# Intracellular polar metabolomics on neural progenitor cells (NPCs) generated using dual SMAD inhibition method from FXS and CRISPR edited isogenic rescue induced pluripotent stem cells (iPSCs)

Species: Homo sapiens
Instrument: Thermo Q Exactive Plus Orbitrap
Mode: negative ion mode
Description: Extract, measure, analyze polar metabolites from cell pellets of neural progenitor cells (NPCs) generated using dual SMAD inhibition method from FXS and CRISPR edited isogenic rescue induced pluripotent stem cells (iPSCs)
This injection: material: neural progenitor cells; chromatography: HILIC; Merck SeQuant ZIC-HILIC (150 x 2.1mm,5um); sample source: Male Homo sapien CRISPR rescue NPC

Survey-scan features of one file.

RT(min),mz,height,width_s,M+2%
9.43,259.971,2.0e5,9,-
9.45,103.002,4.2e5,17,-
9.45,96.959,3.6e5,4,-
9.45,196.894,2.3e5,9,-
9.45,140.005,2.1e5,10,-
9.45,182.996,1.4e5,10,-
9.45,196.975,1.3e5,6,-
9.45,181.050,1.2e5,27,-
9.45,139.006,1.1e5,7,-
9.45,128.932,1.0e5,33,-
9.45,374.847,9.8e4,9,-
9.45,259.958,9.1e4,9,-
9.45,357.948,7.6e4,9,-
9.46,335.966,1.6e5,10,-
9.48,287.995,1.5e5,10,-
9.48,205.159,1.4e5,47,-
9.48,402.995,9.5e4,7,-
9.48,357.935,7.4e4,10,-
9.48,296.870,1.8e5,10,-
9.50,71.012,7.7e5,13,-
9.50,122.035,7.2e5,6,-
9.50,137.939,7.0e5,29,-
9.50,107.024,4.3e5,4,-
9.50,314.880,4.1e5,10,-
9.50,110.035,3.1e5,9,-
9.50,95.024,3.0e5,4,-
9.50,457.889,2.3e5,8,-
9.50,394.847,2.1e5,10,-
9.50,175.946,1.9e5,17,-
9.50,160.061,1.7e5,6,-
9.50,377.922,1.4e5,9,-
9.50,255.913,1.2e5,10,-
9.50,136.961,1.1e5,24,-
9.50,180.033,9.1e4,7,-
9.50,230.105,7.9e4,4,-
9.50,322.045,7.2e4,9,-
9.50,364.066,1.7e5,12,-
9.50,323.029,9.1e4,10,-
9.50,555.865,7.4e4,11,-
9.52,216.928,7.4e5,14,-
9.52,178.939,6.1e5,11,-
9.52,136.948,5.8e5,40,-
9.52,216.916,3.1e5,17,-
9.52,95.013,2.1e5,87,-
9.52,433.943,2.0e5,7,-
9.52,474.813,1.8e5,22,-
9.52,144.066,1.4e5,90,-
9.52,97.180,1.4e5,14,-
9.52,260.026,1.4e5,12,-
9.52,280.036,1.3e5,13,-
9.52,531.920,1.3e5,7,-
9.52,455.912,1.2e5,7,-
9.52,232.893,9.8e4,12,-
9.52,256.910,9.0e4,11,-
9.52,261.109,8.0e4,4,-
9.52,238.899,7.9e4,7,-
9.52,294.928,7.4e4,7,-
9.53,390.901,3.0e5,11,-
9.55,314.906,3.9e5,11,-
9.55,357.000,3.8e5,10,-
9.55,412.870,3.2e5,11,-
9.55,316.869,2.5e5,10,-
9.55,314.893,2.0e5,10,12
9.55,133.061,1.8e5,6,-
9.55,488.878,1.3e5,7,-
9.55,652.757,9.0e4,16,-
9.57,266.089,5.0e5,22,-
9.57,78.955,5.0e5,6,-
9.57,333.060,4.8e5,11,-
9.57,96.999,3.8e5,14,-
9.57,78.980,2.6e5,16,-
9.57,198.917,2.0e5,16,-
9.57,118.950,2.0e5,23,-
9.57,114.027,1.3e5,86,-
9.57,255.100,1.1e5,4,-
9.57,554.779,1.0e5,14,-
9.57,412.883,9.8e4,15,-
9.57,136.039,9.7e4,10,-
9.57,346.853,9.6e4,4,-
9.57,240.089,9.0e4,4,-
9.57,296.882,7.8e4,13,-
9.57,475.810,7.5e4,4,-
9.57,132.041,7.5e4,7,-
9.57,336.876,7.5e4,10,-
9.58,610.800,1.3e5,14,-
9.60,78.965,2.7e5,6,-
9.60,222.063,2.6e5,10,-
9.60,308.058,2.1e5,13,-
9.60,230.991,2.0e5,10,-
9.60,223.056,1.8e5,7,-
9.60,138.946,1.3e5,14,-
9.60,414.869,7.3e4,10,-
9.62,238.977,2.9e5,10,-
9.62,319.037,2.6e5,10,-
9.62,274.025,1.8e5,8,-
9.62,290.982,1.4e5,9,-
9.62,275.022,4.7e5,8,2
9.64,96.972,6.7e5,7,-
9.64,72.992,5.7e5,11,-
9.64,86.023,2.5e5,89,-
